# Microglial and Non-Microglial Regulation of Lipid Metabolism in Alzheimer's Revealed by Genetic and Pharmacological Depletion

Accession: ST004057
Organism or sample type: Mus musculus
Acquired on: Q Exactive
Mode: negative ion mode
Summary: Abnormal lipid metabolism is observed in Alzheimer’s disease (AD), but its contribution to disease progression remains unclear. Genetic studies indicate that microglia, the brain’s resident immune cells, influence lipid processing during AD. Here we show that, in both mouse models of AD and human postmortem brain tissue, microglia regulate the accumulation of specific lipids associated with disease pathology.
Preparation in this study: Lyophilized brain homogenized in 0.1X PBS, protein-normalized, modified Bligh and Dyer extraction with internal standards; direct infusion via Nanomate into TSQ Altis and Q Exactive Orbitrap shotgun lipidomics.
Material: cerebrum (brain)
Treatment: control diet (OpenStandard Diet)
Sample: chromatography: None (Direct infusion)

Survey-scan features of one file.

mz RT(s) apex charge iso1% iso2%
613.393 209 1.4e5 - - -
697.487 209 7.5e4 1 40 63
595.492 209 4.9e4 - - -
726.499 209 4.7e4 - - -
559.294 209 3.8e4 - - -
638.542 209 3.8e4 - - -
665.643 209 3.5e4 - - -
640.946 209 3.5e4 - - -
599.378 209 1.3e5 1 41 -
655.440 209 1.1e5 - - -
719.467 209 7.4e4 - - -
558.334 209 4.5e4 - - -
651.554 209 3.8e4 - - -
723.454 209 3.4e4 - - -
765.622 209 3.1e4 - - -
841.499 209 2.8e4 - - -
562.381 210 3.1e4 - - -
581.513 211 3.6e4 - - -
569.367 211 2.8e4 - - -
810.436 211 3.0e4 - - -
820.560 211 2.4e4 - - -
778.556 212 4.7e4 - - -
727.506 212 4.3e4 - - -
993.924 212 3.2e4 - - -
575.269 212 3.2e4 - - -
688.390 212 3.2e4 - - -
973.834 212 2.8e4 - - -
611.284 212 2.5e4 - - -
669.456 212 2.1e5 - - -
681.528 212 7.8e4 - - -
808.511 212 6.1e4 - - -
625.466 212 5.7e4 - - -
723.575 212 3.9e4 - - -
786.563 212 3.7e4 - - -
751.503 212 3.4e4 - - -
823.579 212 2.8e4 - - -
661.544 212 2.8e4 - - -
573.289 212 2.8e4 - - -
743.540 212 2.5e4 - - -
726.369 213 3.6e5 - - -
